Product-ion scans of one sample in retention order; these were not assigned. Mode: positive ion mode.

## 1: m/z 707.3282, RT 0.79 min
Peak m/z,Abundance
152.0704,4
194.0812,7
210.1118,2
253.0943,3
345.1459,2
373.1382,22
374.1422,2
388.1626,20
389.1662,2
403.1861,100
404.1902,15
492.2134,22
493.2168,4
508.2089,2
524.2390,16
525.2437,3
555.2578,9
556.2645,9
611.2496,5
643.2786,4

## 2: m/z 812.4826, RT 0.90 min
Peak m/z,Abundance
70.0658,2
88.0763,6
102.0918,4
256.2632,22
257.2657,3
318.3001,100
319.3035,13

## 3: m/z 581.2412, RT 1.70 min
Peak m/z,Abundance
57.0707,20
59.0611,2
83.0497,36
86.0972,7
91.0549,6
91.9364,3
104.1074,25
105.0704,5
141.0704,9
147.1168,23
151.0159,6
159.0810,6
161.1320,2
163.0160,2
169.0762,6
175.0160,6
184.0734,17
227.0470,7
239.0469,16
337.0234,53
393.0859,22
413.0542,2
469.1171,20
522.3561,9
523.3590,6
525.1807,61
526.1793,12
581.2421,100

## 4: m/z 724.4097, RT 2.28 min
Peak m/z,Abundance
59.0613,4
88.1126,100

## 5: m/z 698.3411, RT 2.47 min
Peak m/z,Abundance
57.0706,4
59.0612,100
60.0645,10
70.0659,2
83.0496,3
84.0803,2
89.0604,5
99.0270,18
133.0865,3
147.1172,3
184.0731,5
204.0571,2
273.0341,3
309.2788,19
310.2841,19
329.0978,5
409.0621,6
450.6826,2
541.1592,17
597.2193,16
598.2232,5
653.2819,35
654.2811,10
698.3390,27

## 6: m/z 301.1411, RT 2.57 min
Peak m/z,Abundance
62.0397,2
74.0145,2
77.8923,2
95.0864,3
106.0656,6
112.0997,5
301.1417,100

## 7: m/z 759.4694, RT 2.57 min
Peak m/z,Abundance
59.0612,17
88.1125,3
91.0580,4
163.1120,7
184.0728,5
203.1427,6
217.1588,11
219.1743,100
220.0965,11
220.1781,7
260.1642,6
299.0622,4
306.1095,6
346.1779,3
468.2151,3
524.2770,11

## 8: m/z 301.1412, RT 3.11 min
Peak m/z,Abundance
89.0603,3
102.0914,2
106.0654,8
107.0691,2
112.0995,3
270.2432,8
301.1415,100

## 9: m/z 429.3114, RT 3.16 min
Peak m/z,Abundance
59.0614,4
85.0656,3
88.1130,3
338.3400,2
376.3185,9
377.3242,4
390.3342,100
391.3376,60
392.3397,16
429.3114,20

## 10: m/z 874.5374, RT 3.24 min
Peak m/z,Abundance
86.0969,18
125.0003,11
184.0733,100
185.0769,2
874.5291,13

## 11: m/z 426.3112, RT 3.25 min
Peak m/z,Abundance
59.0610,3
88.1125,3
376.3188,6
390.3340,100
391.3377,19
426.3107,33

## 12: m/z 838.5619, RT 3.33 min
Peak m/z,Abundance
59.0611,2
60.0816,3
86.0970,19
104.1071,3
125.0000,10
184.0733,100
185.0769,4
655.4877,2
838.5579,14

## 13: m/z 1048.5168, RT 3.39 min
Peak m/z,Abundance
86.0970,21
98.9846,2
125.0000,14
184.0733,100
185.0770,5
1048.5146,24

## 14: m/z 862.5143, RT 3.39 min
Peak m/z,Abundance
60.0816,4
86.0970,20
124.9999,11
146.9818,2
184.0733,100
185.0765,4
592.3620,4
643.4907,6
862.5192,14

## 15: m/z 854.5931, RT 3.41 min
Peak m/z,Abundance
60.0816,4
86.0970,23
104.1075,2
125.0001,12
146.9818,3
184.0733,100
185.0767,5
635.4650,3

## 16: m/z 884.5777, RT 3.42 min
Peak m/z,Abundance
71.0736,2
86.0970,21
124.9999,10
184.0733,100
185.0769,4
629.4752,3
826.5377,3
884.5850,12

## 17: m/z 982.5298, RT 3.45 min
Peak m/z,Abundance
71.0735,2
86.0970,20
125.0000,13
184.0733,100
185.0770,4
912.5312,3
913.5308,4
914.5228,8
946.5510,6
947.5453,2
982.5203,6

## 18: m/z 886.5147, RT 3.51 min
Peak m/z,Abundance
86.0969,23
124.9999,9
140.0678,7
184.0733,100
185.0770,2
629.4711,4
886.5050,23

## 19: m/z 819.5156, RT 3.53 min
Peak m/z,Abundance
86.0968,7
184.0732,36
429.2399,100
430.2425,14

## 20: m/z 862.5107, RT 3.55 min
Peak m/z,Abundance
60.0815,3
80.9486,10
86.0970,19
124.9999,13
184.0734,100
185.0769,3
219.1740,3
413.2655,8
414.2696,4
862.5041,14

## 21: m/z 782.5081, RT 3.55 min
Peak m/z,Abundance
60.0816,4
86.0971,18
125.0002,10
184.0734,100
185.0772,4
782.5082,15

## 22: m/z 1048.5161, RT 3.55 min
Peak m/z,Abundance
86.0970,20
98.9844,3
125.0000,15
184.0734,100
185.0774,5
198.0886,2
1048.5162,23

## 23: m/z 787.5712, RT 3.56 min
Peak m/z,Abundance
86.0969,3
91.9290,6
125.0001,4
155.0315,25
172.0412,3
173.0419,100
174.0455,4
184.0733,41
191.0533,11
211.8586,2
219.1738,4
285.1675,36
396.9867,7
397.2919,64
398.2940,11
415.3018,17
740.7466,3

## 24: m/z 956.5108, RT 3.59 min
Peak m/z,Abundance
86.0970,20
125.0001,12
184.0733,100
185.0762,5
956.5121,20

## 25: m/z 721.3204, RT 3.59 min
Peak m/z,Abundance
56.9653,5
59.0611,13
184.0738,27
198.1463,6
199.0760,8
225.0545,25
243.0653,22
261.0780,6
269.0440,11
287.0561,34
305.0653,13
331.0446,100
407.1189,6
452.7695,6
543.6876,6

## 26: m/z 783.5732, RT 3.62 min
Peak m/z,Abundance
86.0970,4
184.0734,18
301.1416,5
393.2974,100
394.3005,12
413.2661,43
414.2699,5

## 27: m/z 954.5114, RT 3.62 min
Peak m/z,Abundance
86.0971,20
124.9998,12
184.0733,100
185.0772,4
954.5161,21

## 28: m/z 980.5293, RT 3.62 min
Peak m/z,Abundance
86.0970,22
125.0000,12
184.0733,100
185.0777,3
912.5274,8
913.5266,3
944.5532,9
980.5287,8

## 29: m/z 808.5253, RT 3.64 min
Peak m/z,Abundance
60.0816,4
86.0970,17
125.0000,10
184.0733,100
185.0775,5
808.5203,11

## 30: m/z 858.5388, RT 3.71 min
Peak m/z,Abundance
60.0814,3
86.0969,18
125.0000,11
184.0733,100
185.0766,4
413.2665,2
858.5400,11

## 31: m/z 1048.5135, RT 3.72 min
Peak m/z,Abundance
86.0970,20
98.9849,3
104.1071,2
125.0000,13
184.0733,100
185.0768,6
1048.5157,25

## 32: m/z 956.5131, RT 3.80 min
Peak m/z,Abundance
71.0733,2
86.0969,19
104.1070,2
124.9999,13
184.0733,100
185.0769,5
956.5138,18

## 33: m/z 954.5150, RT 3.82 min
Peak m/z,Abundance
71.0736,3
86.0970,20
124.9999,12
184.0733,100
185.0768,3
954.5173,21

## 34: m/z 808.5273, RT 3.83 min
Peak m/z,Abundance
60.0816,4
86.0969,18
124.9999,11
184.0732,100
185.0768,11
186.0776,2
757.5569,4
789.5837,3
808.5165,5

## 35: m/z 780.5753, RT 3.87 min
Peak m/z,Abundance
60.0815,3
86.0970,16
125.0000,9
184.0733,100
185.0768,2
780.5749,15

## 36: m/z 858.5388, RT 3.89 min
Peak m/z,Abundance
60.0816,3
86.0970,22
125.0001,11
184.0733,100
185.0775,3
858.5289,15

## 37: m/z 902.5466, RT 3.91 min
Peak m/z,Abundance
86.0969,18
125.0000,7
163.1120,3
181.0261,10
184.0733,100
185.0776,6
219.1747,8
313.1207,3
369.1832,16
370.1850,2
745.3610,6
801.4166,6
857.4875,18
858.4863,7
902.5403,16

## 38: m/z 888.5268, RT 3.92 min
Peak m/z,Abundance
86.0969,16
124.9998,9
184.0731,100
185.0762,5
888.5261,14

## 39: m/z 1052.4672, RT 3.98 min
Peak m/z,Abundance
86.0971,21
104.1075,3
125.0001,12
184.0733,100
185.0770,5
1052.4684,24

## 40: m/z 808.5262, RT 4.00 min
Peak m/z,Abundance
60.0816,3
86.0970,17
125.0000,10
184.0733,100
185.0768,4
808.5226,8

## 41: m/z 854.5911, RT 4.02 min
Peak m/z,Abundance
60.0816,4
86.0970,20
125.0000,11
184.0733,100
185.0768,3
854.5915,12

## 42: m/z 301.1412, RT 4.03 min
Peak m/z,Abundance
55.9528,1
80.9484,2
102.0917,3
106.0656,9
164.9204,3
301.1413,100

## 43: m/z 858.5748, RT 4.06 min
Peak m/z,Abundance
60.0815,4
86.0971,23
125.0000,10
184.0734,100
185.0770,7
441.2963,3

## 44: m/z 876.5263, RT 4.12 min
Peak m/z,Abundance
86.0970,20
104.1073,2
125.0000,11
184.0734,100
185.0767,4
876.5280,14

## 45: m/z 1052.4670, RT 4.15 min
Peak m/z,Abundance
86.0970,22
98.9842,3
124.9999,13
184.0733,100
185.0768,5
1052.4664,23

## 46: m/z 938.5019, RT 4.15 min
Peak m/z,Abundance
86.0970,20
104.1081,2
125.0000,12
184.0733,100
185.0770,7
938.5041,16

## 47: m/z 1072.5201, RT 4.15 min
Peak m/z,Abundance
86.0970,25
98.9846,4
104.1073,2
125.0000,14
184.0733,100
185.0765,4
198.0889,4
1004.5043,2
1036.5499,6
1037.5374,3
1072.5221,11

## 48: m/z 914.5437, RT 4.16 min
Peak m/z,Abundance
86.0970,20
125.0000,11
184.0733,100
185.0768,6
914.5424,12

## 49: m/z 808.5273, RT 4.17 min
Peak m/z,Abundance
60.0815,4
86.0970,20
125.0000,11
184.0733,100
185.0768,9

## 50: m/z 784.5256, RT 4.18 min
Peak m/z,Abundance
60.0816,3
86.0970,17
125.0000,10
184.0733,100
185.0771,3
784.5245,15

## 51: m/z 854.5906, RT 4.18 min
Peak m/z,Abundance
60.0814,3
71.0736,2
71.0863,3
86.0970,21
124.9999,11
184.0733,100
185.0771,4
670.5089,3
671.5179,6
795.5092,3
854.5890,16

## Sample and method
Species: Homo sapiens
Preparation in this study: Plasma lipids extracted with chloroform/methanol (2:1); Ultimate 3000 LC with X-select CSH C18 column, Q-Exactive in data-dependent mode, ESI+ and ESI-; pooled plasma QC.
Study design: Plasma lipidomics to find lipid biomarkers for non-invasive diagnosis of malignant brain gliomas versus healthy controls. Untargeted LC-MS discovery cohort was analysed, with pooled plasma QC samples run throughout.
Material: plasma
Extract: chloroform/methanol (2:1)
Data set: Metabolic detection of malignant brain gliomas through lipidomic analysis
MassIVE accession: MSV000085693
